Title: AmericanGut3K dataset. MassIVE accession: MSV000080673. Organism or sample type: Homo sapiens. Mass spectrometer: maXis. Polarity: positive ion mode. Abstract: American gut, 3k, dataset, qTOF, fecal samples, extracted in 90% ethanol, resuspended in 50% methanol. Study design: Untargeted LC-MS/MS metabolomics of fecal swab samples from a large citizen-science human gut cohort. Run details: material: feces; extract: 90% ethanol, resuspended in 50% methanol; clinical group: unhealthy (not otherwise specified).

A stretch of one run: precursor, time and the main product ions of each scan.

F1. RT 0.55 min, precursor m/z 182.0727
Product m/z = 84.9585 95.0490 95.0880 113.9647 115.9782 116.0025 118.9422 119.0486 120.0536 121.0647 123.0442 125.9628 129.9874 136.0768 137.0778 139.9459 141.9576 147.0157 147.0452 158.9770 159.9655 163.9394 165.0543 165.0922 168.0520
int = 315 256 256 374 217 315 345 1230 236 472 2883 285 246 8534 925 315 1112 295 1004 217 226 640 9999 236 413

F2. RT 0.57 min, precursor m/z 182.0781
Product m/z = 91.0558 95.9758 109.0608 111.9709 113.9619 118.0634 119.0485 121.0569 123.0434 135.9475 136.0740 141.9582 146.0777 147.0426 159.9689 165.0538 166.0605 182.0811
int = 486 258 279 222 465 200 1352 215 2575 215 6459 508 236 1202 486 9999 1495 5908

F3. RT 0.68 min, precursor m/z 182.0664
Product m/z = 84.0156 92.0592 93.0696 97.9692 97.9851 113.9614 114.9795 117.0564 119.0494 119.0688 123.0427 125.1182 130.9808 134.9423 136.0755 137.0733 140.9728 141.9571 147.0422 157.9739 159.9718 163.1145 163.9389 165.0541 166.0616
int = 439 454 379 1152 333 500 424 333 1666 424 3408 273 485 379 8817 591 500 1243 1349 364 545 333 242 9999 788

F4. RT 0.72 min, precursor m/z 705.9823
Product m/z = 84.0808 232.9824 241.1054 280.9723 304.8912 305.0067 349.8695 361.4193 368.9906 370.9451 373.9881 376.9657 422.1223 446.1263 455.9821 495.1716 496.1311 503.1819 521.9817 544.7906 545.8239 602.0174 641.3453 643.8584 644.0160 645.4515 685.9787 705.9761
int = 762 762 889 825 635 984 984 730 1079 603 1618 730 1047 508 603 508 857 952 508 762 698 984 571 539 9999 1016 571 3237

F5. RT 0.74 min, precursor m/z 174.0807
Product m/z = 108.9640 124.0787 127.9778 129.9796 174.0810
int = 3025 4767 2326 2792 9999

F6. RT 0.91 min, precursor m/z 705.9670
Product m/z = 194.9205 246.1499 252.8770 255.0198 265.9475 270.9860 312.0074 333.0016 366.8296 369.1963 409.1184 410.4146 410.9257 553.9832 573.4009 575.9883 580.8586 582.0096 584.8131 587.3582 601.7608 602.0129 611.9955 622.0125 644.0062 645.0289 657.9888 658.9783 685.9730
int = 493 898 696 928 638 638 666 551 754 609 696 986 724 638 782 551 551 551 551 696 696 2058 1102 522 9999 1362 1072 986 1218

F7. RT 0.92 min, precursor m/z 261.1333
Product m/z = 98.0174 223.0580 261.1317
int = 1493 687 9999

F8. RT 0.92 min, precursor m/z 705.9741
Product m/z = 86.0959 208.9671 228.9083 248.9740 254.9264 286.9097 320.7662 329.9501 352.9305 371.9697 403.0376 455.9848 467.3514 532.9051 553.9859 555.0855 562.9682 578.9805 582.0076 587.0520 602.0181 614.1561 622.0213 622.0830 637.9850 640.3950 641.0057 644.0178 645.0117 685.9741 702.1600 705.9791
int = 782 475 586 782 531 978 447 698 698 586 475 1089 698 586 838 893 503 447 1340 475 1061 838 1089 1173 643 586 810 9999 2151 503 531 1285

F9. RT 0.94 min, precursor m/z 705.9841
Product m/z = 83.0220 86.0967 216.9222 235.0588 243.0205 246.9236 296.0356 347.2429 353.9449 356.9896 408.4661 411.9769 425.0736 475.0099 477.0005 498.0020 518.0024 541.1393 568.8617 602.0303 602.7747 603.0308 622.0316 644.0083 645.0054 646.0081 685.9684 687.8876 705.9861
int = 621 814 749 578 600 535 450 385 450 428 385 557 428 428 493 557 643 557 428 1991 428 643 1991 9999 621 385 385 1028 3083

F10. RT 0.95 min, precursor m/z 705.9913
Product m/z = 86.0895 88.1069 211.2024 228.9825 311.0066 354.8673 373.9739 411.8489 417.2015 426.0101 437.9872 454.0054 455.9916 507.8221 518.0095 522.1170 538.0144 581.9824 583.2243 602.0223 604.0276 608.3586 622.0447 630.5422 644.0130 645.0090 645.9668 646.0067 685.9655 705.9858
int = 421 521 421 842 381 501 361 581 481 321 401 882 521 461 401 461 561 401 521 1462 381 321 902 561 9999 1983 521 701 381 3547

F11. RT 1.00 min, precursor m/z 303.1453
Product m/z = 127.9564 137.9616 147.9756 155.0415 174.1004 199.1693 209.0111 209.0492 223.0486 239.1324 252.1784 257.1118 257.1422 261.1892 275.1523 276.1570 277.1640 283.2240 292.9003 293.1736 294.1610
int = 806 710 1032 903 677 774 677 742 516 677 742 710 2741 839 9999 1612 871 742 742 2741 839

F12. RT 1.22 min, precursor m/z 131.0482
Product m/z = 84.9593 86.0958 103.0527 131.0457
int = 9999 3215 838 1621
